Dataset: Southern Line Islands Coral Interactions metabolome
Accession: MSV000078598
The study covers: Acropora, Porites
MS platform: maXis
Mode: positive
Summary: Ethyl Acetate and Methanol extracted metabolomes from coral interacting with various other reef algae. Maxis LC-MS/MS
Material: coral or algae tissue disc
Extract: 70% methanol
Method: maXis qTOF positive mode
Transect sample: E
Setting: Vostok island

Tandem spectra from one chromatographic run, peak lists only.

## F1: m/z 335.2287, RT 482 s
[(224.127; 100);(225.132; 17);(150.089; 12);(195.084; 11);(128.997; 8);(185.047; 8);(111.082; 8);(119.086; 7);(255.131; 7);(122.027; 7);(333.303; 7);(165.092; 7);(172.140; 7);(208.099; 7);(292.084; 6);(133.103; 6);(306.288; 6);(140.069; 6);(306.225; 6);(332.341; 6);(207.084; 6);(305.250; 6);(322.224; 6);(142.016; 6);(165.976; 6);(191.031; 6);(205.164; 6);(211.148; 6);(270.321; 6);(317.191; 6);(318.128; 6);(145.011; 5);(164.989; 5);(168.142; 5);(269.167; 5);(277.193; 5)]

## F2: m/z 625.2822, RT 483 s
[(539.264; 100);(538.253; 54);(566.261; 48);(343.190; 41);(361.209; 39);(300.222; 35);(565.256; 34);(224.107; 34);(311.155; 32);(344.201; 32);(593.501; 32);(319.216; 31);(375.258; 31);(591.287; 31);(581.267; 31);(145.100; 30);(325.216; 29);(359.194; 29);(593.273; 29);(349.209; 29);(424.298; 29);(371.138; 28);(317.202; 28);(343.242; 27);(537.260; 27);(492.219; 26);(554.299; 26);(608.279; 26);(286.303; 25);(459.315; 25);(489.179; 25);(557.298; 25);(158.962; 25);(251.084; 25);(318.171; 25);(467.258; 25)]

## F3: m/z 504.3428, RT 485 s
[(444.303; 100);(162.129; 94);(254.139; 86);(501.375; 83);(447.276; 76);(236.125; 72);(392.206; 68);(197.075; 62);(502.315; 55);(233.162; 49);(279.202; 49);(404.043; 49);(192.144; 46);(325.225; 46);(133.004; 45);(209.085; 42);(261.155; 42);(349.695; 42);(235.114; 41);(331.232; 41);(335.144; 41);(343.198; 41);(305.170; 41);(273.097; 40);(390.181; 40);(391.314; 40);(121.025; 39);(234.105; 39);(371.166; 39);(500.950; 39);(125.094; 38);(167.093; 38);(393.236; 38);(453.324; 38);(305.204; 37);(346.790; 37)]

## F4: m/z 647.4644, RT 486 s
[(335.218; 100);(343.193; 40);(336.223; 26);(344.198; 11);(333.276; 11);(333.232; 9);(305.209; 9);(361.203; 9);(136.093; 8);(337.224; 8);(325.217; 8);(645.431; 8);(369.198; 8);(647.464; 8);(327.215; 7);(319.191; 7);(191.119; 6);(362.208; 6);(383.168; 6);(446.326; 6);(629.190; 6);(198.090; 6);(322.688; 6);(335.159; 6);(391.216; 6);(645.367; 6);(235.126; 6);(261.114; 6);(439.282; 6);(593.399; 6);(104.991; 5);(279.125; 5);(549.381; 5);(158.959; 5);(301.254; 5);(544.354; 5)]

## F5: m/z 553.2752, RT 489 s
[(423.233; 100);(551.358; 82);(207.176; 71);(248.144; 65);(338.205; 63);(209.074; 60);(420.187; 60);(178.113; 58);(240.149; 58);(266.142; 58);(149.100; 57);(460.921; 57);(233.111; 56);(303.234; 56);(348.691; 56);(361.306; 56);(435.224; 54);(190.135; 53);(226.947; 53);(233.229; 53);(215.120; 52);(271.107; 51);(273.261; 51);(335.331; 51);(373.210; 51);(551.322; 51);(175.030; 49);(209.120; 49);(271.284; 49);(286.041; 49);(335.881; 49);(388.255; 49);(517.836; 49);(355.064; 47);(421.287; 47);(461.250; 47)]

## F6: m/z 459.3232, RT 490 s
[(319.198; 100);(321.239; 70);(459.322; 68);(121.060; 46);(393.208; 46);(237.001; 42);(173.102; 39);(247.176; 39);(335.229; 39);(115.006; 38);(154.930; 38);(267.208; 38);(307.201; 38);(326.141; 38);(201.122; 37);(457.349; 37);(207.073; 36);(278.149; 36);(387.263; 36);(197.075; 34);(277.167; 34);(338.209; 34);(357.303; 34);(448.819; 32);(205.116; 32);(212.257; 32);(320.198; 32);(457.283; 32);(122.093; 31);(237.075; 31);(314.250; 31);(355.215; 31);(185.081; 30);(233.111; 30);(340.225; 30);(382.001; 30)]

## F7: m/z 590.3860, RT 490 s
[(337.214; 100);(530.342; 98);(216.139; 76);(280.144; 74);(223.095; 72);(587.425; 65);(311.205; 61);(409.076; 61);(151.148; 59);(192.031; 59);(286.307; 59);(507.350; 55);(513.299; 55);(478.231; 54);(588.311; 54);(317.174; 53);(276.161; 52);(176.140; 51);(311.168; 51);(331.153; 51);(278.136; 49);(363.241; 49);(97.064; 48);(335.218; 48);(261.124; 47);(263.144; 47);(297.161; 47);(325.209; 47);(331.196; 47);(389.185; 47);(588.368; 47);(174.130; 46);(273.047; 46);(312.196; 46);(196.101; 45);(346.143; 45)]

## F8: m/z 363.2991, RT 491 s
[(123.080; 100);(179.143; 99);(337.206; 59);(121.101; 38);(299.186; 36);(307.225; 34);(319.198; 34);(361.162; 27);(249.189; 27);(178.137; 26);(137.102; 25);(233.120; 25);(346.206; 25);(195.102; 24);(361.199; 24);(151.151; 23);(122.104; 23);(292.268; 23);(95.092; 22);(180.143; 22);(138.139; 21);(104.978; 21);(107.085; 21);(138.099; 21);(198.057; 21);(251.132; 20);(122.972; 20);(133.103; 20);(165.149; 20);(331.280; 20);(223.086; 19);(305.140; 19);(69.888; 19);(175.823; 19);(191.141; 19);(247.133; 19)]

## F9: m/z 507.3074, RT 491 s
[(197.080; 100);(179.067; 82);(447.273; 68);(505.332; 55);(504.319; 48);(198.088; 48);(151.077; 41);(492.550; 40);(254.284; 36);(282.314; 33);(61.093; 29);(436.146; 26);(323.264; 25);(334.293; 25);(301.051; 25);(122.069; 23);(237.130; 23);(277.180; 23);(141.147; 23);(505.288; 23);(254.138; 23);(203.012; 22);(67.076; 22);(109.065; 22);(392.215; 22);(389.137; 20);(399.253; 20);(402.193; 20);(425.410; 20);(460.319; 20);(207.061; 20);(219.070; 20);(335.270; 20);(393.207; 20);(378.221; 19);(181.157; 19)]

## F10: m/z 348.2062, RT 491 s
[(219.173; 100);(235.169; 24);(255.125; 23);(259.146; 22);(335.148; 22);(335.173; 21);(203.145; 20);(233.111; 19);(147.116; 18);(171.076; 18);(220.179; 18);(291.228; 18);(109.061; 18);(265.195; 18);(289.190; 18);(249.982; 18);(198.105; 17);(220.135; 17);(236.980; 16);(231.185; 16);(340.241; 16);(132.090; 16);(136.921; 16);(287.197; 15);(235.050; 15);(301.151; 15);(324.074; 15);(149.056; 14);(187.028; 14);(346.283; 14);(249.186; 14);(317.149; 14);(203.085; 13)]

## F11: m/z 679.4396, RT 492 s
[(376.320; 100);(637.416; 87);(642.935; 73);(97.080; 72);(261.117; 72);(163.068; 70);(502.186; 70);(291.120; 69);(327.206; 69);(278.896; 68);(375.236; 68);(184.075; 66);(337.156; 65);(380.179; 65);(410.898; 65);(469.325; 65);(326.163; 63);(677.280; 63);(203.088; 62);(363.136; 62);(401.252; 62);(437.274; 62);(677.456; 62);(189.113; 61);(325.214; 61);(395.243; 61);(599.486; 61);(607.446; 59);(321.132; 58);(206.910; 56);(207.085; 56);(403.300; 56);(550.773; 56);(308.857; 55);(453.283; 55);(533.079; 55)]

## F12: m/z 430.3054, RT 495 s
[(318.165; 100);(318.192; 79);(410.280; 75);(107.087; 71);(110.067; 70);(229.867; 70);(359.318; 70);(87.975; 66);(175.087; 66);(247.120; 64);(304.100; 63);(200.989; 60);(427.284; 60);(113.067; 59);(167.031; 58);(428.338; 58);(158.962; 55);(345.262; 55);(352.309; 55);(360.258; 55);(369.267; 55);(165.072; 53);(240.115; 53);(315.227; 53);(95.084; 52);(206.074; 52);(249.098; 52);(292.156; 52);(345.204; 52);(402.225; 52);(110.109; 51);(311.285; 51);(175.069; 49);(277.143; 49);(125.018; 48);(305.056; 48)]

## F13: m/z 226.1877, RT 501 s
[(95.084; 100);(149.015; 40);(115.925; 38);(179.039; 34);(112.083; 34);(121.104; 33);(145.102; 33);(196.123; 33);(160.068; 32);(116.952; 30);(184.108; 30);(189.053; 30);(109.101; 29);(152.954; 28);(131.088; 27);(105.001; 27);(128.963; 26);(130.035; 25);(165.069; 24);(193.130; 21)]

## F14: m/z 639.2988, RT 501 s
[(637.423; 100);(552.274; 86);(579.264; 53);(553.271; 36);(607.255; 33);(637.325; 29);(622.259; 26);(637.275; 24);(505.328; 24);(75.087; 23);(349.138; 23);(363.215; 22);(506.258; 22);(590.422; 21);(515.289; 20);(177.090; 20);(177.108; 20);(551.992; 19);(289.092; 19);(309.281; 19);(423.270; 19);(524.231; 19);(523.253; 19);(545.679; 19);(348.179; 18);(388.811; 18);(546.378; 18);(547.214; 18);(620.268; 18);(301.203; 18);(376.887; 18);(545.391; 18);(295.129; 17);(505.447; 17);(561.337; 17);(251.107; 17)]

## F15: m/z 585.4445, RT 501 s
[(278.137; 100);(421.259; 88);(135.119; 83);(121.100; 68);(422.256; 65);(223.116; 64);(172.119; 63);(210.133; 62);(201.125; 60);(235.142; 59);(119.087; 58);(211.147; 57);(195.120; 56);(354.246; 56);(135.078; 52);(185.127; 51);(161.093; 50);(583.391; 48);(224.116; 46);(146.116; 44);(97.066; 44);(177.052; 44);(187.148; 43);(109.102; 42);(282.203; 42);(133.108; 41);(173.097; 41);(157.098; 40);(209.155; 40);(223.089; 40);(158.957; 39);(185.049; 39);(207.090; 38);(293.179; 38);(423.295; 38);(175.148; 37)]

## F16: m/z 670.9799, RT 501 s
[(302.205; 100);(595.676; 88);(298.752; 86);(607.406; 82);(291.160; 80);(487.298; 80);(133.087; 79);(191.127; 77);(213.093; 77);(342.874; 76);(389.777; 74);(381.468; 73);(138.092; 71);(215.135; 68);(368.224; 68);(537.315; 68);(540.757; 68);(157.103; 67);(317.178; 67);(323.257; 67);(344.142; 67);(409.326; 67);(216.922; 65);(131.074; 64);(669.380; 64);(286.304; 62);(503.301; 62);(308.151; 61);(517.257; 61);(621.174; 61);(129.092; 59);(320.301; 59);(411.168; 59);(439.128; 59);(448.305; 59);(667.452; 59)]

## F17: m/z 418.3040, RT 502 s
[(306.169; 100);(295.191; 66);(253.141; 57);(193.100; 54);(315.245; 54);(123.115; 53);(214.936; 51);(275.162; 48);(363.185; 48);(125.002; 47);(297.224; 47);(278.202; 46);(333.173; 44);(123.045; 43);(153.058; 43);(197.050; 43);(173.128; 42);(217.077; 42);(416.333; 42);(291.235; 41);(321.242; 41);(345.206; 41);(249.101; 40);(304.149; 40);(309.074; 39);(118.024; 38);(124.089; 38);(206.993; 38);(279.149; 38);(279.232; 38);(296.198; 38);(301.883; 38);(329.127; 38);(141.053; 37);(165.123; 37);(251.245; 37)]

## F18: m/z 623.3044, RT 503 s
[(547.270; 100);(605.272; 88);(606.266; 83);(621.404; 74);(545.250; 59);(252.151; 52);(546.264; 49);(561.343; 47);(239.175; 43);(591.265; 41);(620.504; 40);(599.461; 39);(109.101; 38);(431.160; 38);(357.137; 37);(345.210; 36);(453.308; 36);(422.304; 36);(479.343; 36);(224.134; 34);(430.283; 33);(485.217; 33);(164.084; 33);(352.141; 33);(367.224; 33);(474.240; 33);(510.554; 33);(463.299; 32);(485.362; 32);(566.351; 32);(574.248; 32);(225.106; 31);(243.088; 31);(143.100; 30);(265.182; 30);(499.201; 30)]

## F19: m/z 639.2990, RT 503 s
[(552.272; 100);(553.275; 30);(579.253; 23);(637.415; 21);(554.273; 17);(636.383; 10);(608.257; 10);(551.266; 9);(637.261; 8);(476.230; 8);(607.254; 7);(581.368; 7);(635.385; 6);(550.250; 6);(401.219; 6);(555.293; 6);(99.047; 6);(275.198; 6);(580.268; 6);(239.082; 6);(252.132; 6);(479.250; 6);(238.145; 6);(245.149; 6);(582.276; 6);(445.359; 5);(532.227; 5);(121.064; 5);(143.069; 5);(331.206; 5);(385.192; 5);(483.263; 5);(277.107; 5);(489.210; 5);(489.298; 5);(317.209; 5)]

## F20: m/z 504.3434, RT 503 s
[(236.127; 100);(190.119; 78);(444.303; 64);(501.373; 51);(332.183; 49);(502.336; 48);(254.138; 44);(291.226; 40);(234.108; 39);(502.308; 36);(210.125; 31);(115.074; 29);(442.292; 28);(107.089; 28);(335.191; 28);(336.136; 27);(406.230; 27);(301.212; 26);(333.191; 26);(208.128; 26);(220.173; 26);(485.359; 26);(195.096; 25);(502.390; 25);(125.098; 24);(165.061; 24);(257.239; 24);(317.124; 24);(392.209; 24);(457.269; 24);(470.338; 24);(488.475; 24);(235.127; 24);(277.170; 24);(291.159; 24);(308.323; 24)]

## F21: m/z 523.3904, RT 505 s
[(439.316; 100);(440.321; 71);(165.051; 69);(521.308; 62);(521.232; 62);(225.073; 59);(521.262; 56);(381.308; 51);(521.388; 48);(463.348; 44);(506.523; 44);(268.182; 42);(286.145; 41);(520.520; 41);(278.175; 40);(373.325; 40);(409.194; 40);(159.022; 39);(170.093; 39);(287.261; 39);(517.428; 39);(79.098; 38);(163.144; 38);(244.097; 38);(252.142; 37);(506.565; 37);(123.041; 36);(146.809; 36);(213.029; 36);(258.281; 36);(325.181; 36);(399.758; 36);(520.425; 36);(263.111; 35);(447.262; 35);(449.249; 35)]

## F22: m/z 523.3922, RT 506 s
[(165.052; 100);(225.080; 86);(179.065; 71);(312.184; 50);(89.088; 49);(421.264; 49);(286.182; 47);(365.281; 46);(111.116; 45);(218.137; 45);(242.279; 45);(323.218; 45);(157.020; 44);(361.188; 43);(455.391; 43);(461.292; 43);(109.102; 42);(305.153; 42);(325.099; 42);(367.132; 42);(373.302; 42);(135.080; 41);(135.117; 41);(245.090; 41);(494.264; 41);(244.093; 40);(405.310; 40);(175.151; 39);(381.320; 39);(121.103; 38);(133.061; 38);(134.978; 38);(136.072; 38);(137.060; 38);(520.291; 38);(309.130; 37)]

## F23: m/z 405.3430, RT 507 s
[(250.180; 100);(347.225; 76);(334.248; 49);(266.187; 47);(403.278; 47);(235.206; 41);(233.183; 37);(237.080; 36);(217.165; 34);(164.101; 34);(387.207; 33);(120.081; 32);(293.181; 32);(95.084; 31);(192.131; 31);(221.238; 31);(279.222; 31);(347.180; 30);(349.204; 30);(297.065; 30);(387.246; 30);(125.000; 29);(136.039; 29);(344.200; 29);(108.044; 28);(150.093; 28);(347.254; 28);(394.127; 28);(263.114; 28);(224.092; 27);(260.240; 27);(301.075; 27);(105.066; 26);(178.118; 26);(193.086; 26);(316.228; 26)]

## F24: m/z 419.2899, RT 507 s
[(417.331; 100);(417.258; 62);(331.216; 57);(313.201; 53);(121.103; 47);(393.333; 47);(215.097; 43);(330.320; 40);(207.098; 39);(284.092; 38);(123.114; 38);(189.116; 38);(223.098; 38);(281.064; 38);(297.226; 37);(362.233; 37);(325.214; 36);(243.215; 35);(308.224; 35);(295.195; 34);(331.141; 34);(265.146; 32);(363.188; 32);(167.067; 31);(296.203; 31);(361.283; 31);(125.096; 30);(417.308; 30);(130.152; 29);(361.238; 29);(259.008; 28);(279.222; 28);(357.254; 28);(319.194; 28);(359.217; 28);(111.118; 27)]

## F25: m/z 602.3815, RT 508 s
[(543.370; 100);(544.389; 93);(292.155; 73);(542.350; 67);(257.144; 50);(301.205; 49);(341.252; 46);(521.385; 40);(173.121; 35);(213.134; 32);(343.213; 32);(225.067; 29);(249.186; 29);(228.135; 28);(505.304; 28);(547.345; 28);(555.413; 28);(247.151; 27);(348.220; 27);(489.141; 27);(148.088; 27);(206.135; 27);(250.133; 27);(278.195; 27);(409.253; 27);(175.106; 26);(354.229; 26);(509.343; 26);(553.419; 26);(308.182; 26);(350.332; 26);(430.314; 26);(333.206; 25);(361.140; 25);(387.259; 25);(417.191; 25)]

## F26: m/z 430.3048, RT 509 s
[(318.168; 100);(319.176; 41);(427.347; 27);(428.335; 24);(195.063; 22);(277.111; 22);(120.098; 19);(226.965; 19);(187.107; 18);(167.081; 16);(202.123; 16);(138.048; 15);(178.098; 15);(375.240; 15);(138.069; 14);(183.062; 14);(297.227; 14);(347.322; 14);(390.206; 14);(149.060; 14);(181.088; 14);(169.122; 14);(127.112; 13);(128.059; 13);(247.177; 13);(357.244; 13);(117.066; 12);(120.083; 12);(340.325; 12);(375.320; 12);(245.103; 12);(303.186; 12);(153.096; 12);(159.072; 12);(317.228; 12);(345.285; 12)]

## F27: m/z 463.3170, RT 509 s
[(190.123; 100);(351.180; 62);(250.148; 56);(283.801; 46);(461.305; 46);(415.356; 41);(461.208; 40);(180.103; 39);(178.078; 38);(461.364; 38);(137.065; 37);(149.097; 34);(181.093; 34);(202.089; 34);(191.105; 32);(209.084; 32);(260.125; 32);(278.136; 32);(416.344; 32);(97.110; 31);(238.238; 31);(291.249; 31);(107.085; 30);(189.165; 30);(377.208; 30);(191.078; 30);(352.176; 30);(443.172; 30);(443.348; 30);(225.077; 29);(461.148; 29);(139.079; 28);(183.070; 28);(461.281; 28);(187.104; 28);(295.192; 28)]

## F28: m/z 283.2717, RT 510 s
[(102.089; 100);(103.105; 54);(139.084; 46);(173.135; 46);(119.084; 45);(158.819; 45);(211.123; 45);(91.056; 45);(198.116; 45);(105.070; 43);(124.989; 41);(130.123; 41);(135.117; 41);(171.118; 40);(143.105; 38);(236.034; 37);(137.098; 36);(151.006; 35);(177.090; 35);(117.071; 33);(143.088; 33);(189.130; 33);(213.132; 33);(171.100; 32);(224.149; 32);(159.120; 31);(185.114; 31);(226.138; 31);(155.089; 30);(157.101; 28);(197.100; 25);(186.001; 25);(267.215; 23);(177.159; 22);(189.023; 22);(130.073; 20)]

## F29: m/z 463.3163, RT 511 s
[(351.174; 100);(461.349; 58);(250.143; 54);(278.135; 53);(178.100; 34);(444.349; 34);(295.190; 30);(401.305; 28);(333.275; 28);(191.107; 26);(110.065; 24);(105.076; 22);(190.171; 22);(387.294; 22);(171.097; 21);(277.204; 21);(445.367; 21);(135.117; 20);(377.304; 20);(265.098; 20);(406.295; 20);(177.083; 19);(296.150; 19);(236.122; 19);(294.177; 19);(443.353; 19);(123.043; 18);(124.130; 18);(149.098; 18);(280.714; 18);(373.315; 18);(111.080; 17);(163.116; 17);(256.255; 17);(279.042; 17);(293.184; 17)]

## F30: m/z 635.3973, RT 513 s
[(633.404; 100);(575.352; 67);(632.414; 66);(226.951; 55);(295.198; 51);(251.086; 49);(178.098; 39);(241.053; 38);(351.349; 38);(424.298; 38);(576.354; 38);(575.471; 37);(413.220; 36);(291.119; 34);(406.246; 34);(351.196; 32);(463.233; 32);(576.374; 32);(263.150; 31);(267.182; 31);(269.167; 31);(303.146; 31);(363.233; 31);(519.267; 31);(339.281; 30);(515.342; 30);(344.197; 30);(418.211; 30);(181.127; 29);(321.198; 29);(365.292; 29);(460.258; 29);(460.302; 29);(281.124; 28);(431.339; 28);(400.346; 28)]

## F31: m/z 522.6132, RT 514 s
[(155.098; 100);(207.065; 96);(137.135; 95);(281.224; 91);(178.086; 89);(233.043; 89);(416.235; 89);(321.224; 88);(409.255; 86);(497.188; 84);(127.038; 80);(165.084; 80);(246.147; 80);(190.124; 79);(215.129; 79);(325.152; 77);(349.189; 77);(403.243; 77);(491.078; 77);(177.092; 75);(219.173; 75);(501.324; 75);(221.172; 73);(301.219; 73);(336.067; 73);(490.139; 73);(262.160; 71);(461.309; 71);(477.374; 71);(286.306; 70);(317.198; 70);(351.659; 70);(520.824; 70);(193.116; 68);(293.712; 68);(391.224; 68)]

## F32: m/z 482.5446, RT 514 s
[(254.279; 100);(464.513; 73);(226.254; 65);(255.287; 60);(341.229; 56);(342.891; 49);(323.246; 47);(465.535; 47);(220.933; 47);(153.139; 44);(278.709; 44);(187.087; 42);(227.249; 42);(480.519; 40);(201.150; 39);(304.114; 39);(333.179; 38);(109.063; 36);(286.313; 36);(339.223; 36);(459.178; 36);(258.280; 35);(423.290; 35);(193.108; 34);(284.293; 34);(416.227; 34);(179.068; 32);(214.257; 32);(177.113; 31);(231.242; 31);(235.126; 31);(405.336; 31);(433.162; 31);(283.307; 30);(336.187; 30);(359.224; 30)]

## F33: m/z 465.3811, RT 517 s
[(250.141; 100);(191.109; 61);(265.178; 59);(232.131; 57);(463.300; 51);(190.124; 45);(107.085; 45);(381.314; 39);(251.141; 37);(236.160; 34);(233.127; 33);(242.213; 32);(264.220; 30);(165.051; 29);(331.202; 29);(140.087; 28);(155.103; 28);(162.086; 28);(165.166; 28);(168.124; 28);(217.115; 28);(279.142; 28);(403.311; 28);(208.131; 27);(200.107; 26);(350.209; 26);(257.051; 26);(352.214; 25);(193.094; 25);(327.230; 25);(123.087; 24);(161.061; 24);(295.191; 24);(291.014; 24);(109.107; 23);(145.104; 23)]

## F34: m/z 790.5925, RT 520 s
[(184.073; 100);(390.189; 23);(731.487; 21);(732.513; 21);(734.510; 19);(386.209; 19);(511.564; 15);(321.156; 15);(510.545; 14);(361.275; 13);(327.220; 13);(432.397; 13);(389.267; 12);(432.347; 12);(733.523; 12);(323.139; 12);(562.794; 12);(172.101; 12);(293.191; 12);(788.675; 12);(384.186; 11);(475.299; 11);(249.117; 11);(388.250; 11);(481.340; 11);(491.326; 11);(575.224; 11);(579.307; 11);(788.490; 11);(185.081; 10);(293.143; 10);(433.356; 10);(433.225; 10);(607.517; 10);(787.513; 10);(307.156; 10)]

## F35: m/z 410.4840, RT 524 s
[(137.098; 100);(214.257; 86);(126.966; 63);(141.050; 61);(282.193; 60);(295.157; 60);(119.084; 59);(108.008; 57);(307.243; 55);(223.092; 54);(350.202; 54);(183.120; 53);(109.098; 52);(151.111; 51);(187.223; 49);(181.083; 48);(235.132; 48);(295.113; 48);(377.331; 48);(153.100; 47);(161.135; 47);(223.131; 47);(135.075; 46);(169.033; 46);(242.277; 46);(279.155; 46);(285.049; 46);(285.109; 46);(350.082; 46);(123.118; 45);(131.131; 45);(178.166; 45);(197.131; 45);(199.033; 45);(186.214; 43);(292.231; 43)]

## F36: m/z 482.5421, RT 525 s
[(254.284; 100);(258.280; 51);(464.519; 39);(255.288; 25);(465.526; 18);(111.082; 15);(123.119; 15);(480.514; 15);(265.214; 14);(198.104; 13);(275.166; 13);(282.314; 13);(232.746; 13);(235.132; 13);(321.270; 13);(195.093; 12);(205.121; 12);(223.089; 12);(259.285; 12);(123.091; 12);(372.713; 12);(420.237; 12);(149.141; 12);(151.143; 12);(230.205; 12);(230.250; 12);(226.249; 11);(397.254; 11);(458.351; 11);(106.074; 11);(249.101; 11);(467.528; 11);(215.085; 11);(241.276; 11);(450.207; 11);(460.702; 11)]

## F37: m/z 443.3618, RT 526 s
[(441.355; 100);(192.111; 43);(244.032; 42);(135.122; 40);(266.151; 38);(346.272; 37);(441.265; 37);(147.118; 36);(177.076; 36);(441.298; 36);(121.064; 35);(313.135; 35);(161.099; 34);(370.124; 34);(440.258; 34);(441.407; 34);(251.119; 33);(123.122; 32);(288.067; 32);(347.209; 32);(219.161; 31);(297.209; 31);(56.986; 31);(220.930; 31);(309.094; 30);(371.247; 30);(230.190; 29);(120.887; 28);(279.122; 27);(386.197; 26);(259.094; 25);(328.181; 25);(383.273; 25);(320.268; 24);(107.085; 23);(357.246; 23)]

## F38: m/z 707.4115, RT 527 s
[(671.557; 100);(704.509; 96);(375.321; 89);(184.076; 76);(117.092; 75);(250.797; 74);(705.446; 72);(489.360; 70);(403.055; 68);(294.149; 67);(445.384; 67);(426.268; 66);(61.950; 64);(182.098; 63);(310.135; 63);(345.206; 63);(207.144; 62);(373.086; 62);(288.919; 61);(346.165; 61);(449.299; 58);(524.820; 58);(364.172; 57);(366.210; 57);(464.264; 57);(169.085; 55);(175.132; 55);(363.294; 55);(513.663; 55);(533.326; 55);(251.087; 54);(289.224; 54);(347.172; 54);(226.952; 53);(262.256; 53);(320.162; 53)]

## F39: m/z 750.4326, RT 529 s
[(711.375; 100);(709.374; 99);(710.383; 94);(155.108; 29);(479.403; 28);(264.922; 26);(168.077; 25);(602.466; 25);(241.161; 24);(175.140; 24);(239.132; 24);(255.150; 23);(417.357; 23);(389.266; 22);(409.921; 22);(465.392; 22);(544.321; 22);(747.556; 22);(184.067; 21);(228.198; 21);(362.945; 21);(419.343; 21);(447.382; 21);(610.484; 21);(323.185; 21);(413.997; 21);(466.879; 21);(571.377; 21);(728.754; 20);(181.114; 20);(197.231; 20);(294.952; 20);(377.215; 20);(391.228; 20);(333.285; 19);(407.238; 19)]

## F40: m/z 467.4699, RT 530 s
[(449.448; 100);(450.436; 89);(208.170; 68);(452.433; 67);(133.103; 62);(242.282; 47);(280.300; 43);(210.182; 42);(123.041; 40);(406.436; 38);(284.052; 37);(221.155; 32);(107.085; 31);(434.423; 30);(439.211; 30);(97.101; 30);(432.418; 30);(418.314; 28);(183.067; 28);(180.175; 27);(435.349; 27);(116.056; 26);(433.417; 26);(131.092; 25);(424.282; 25);(137.128; 25);(165.087; 25);(172.111; 25);(226.177; 25);(240.267; 25);(451.451; 25);(465.264; 24);(279.119; 23);(465.384; 23);(111.076; 23);(145.096; 23)]
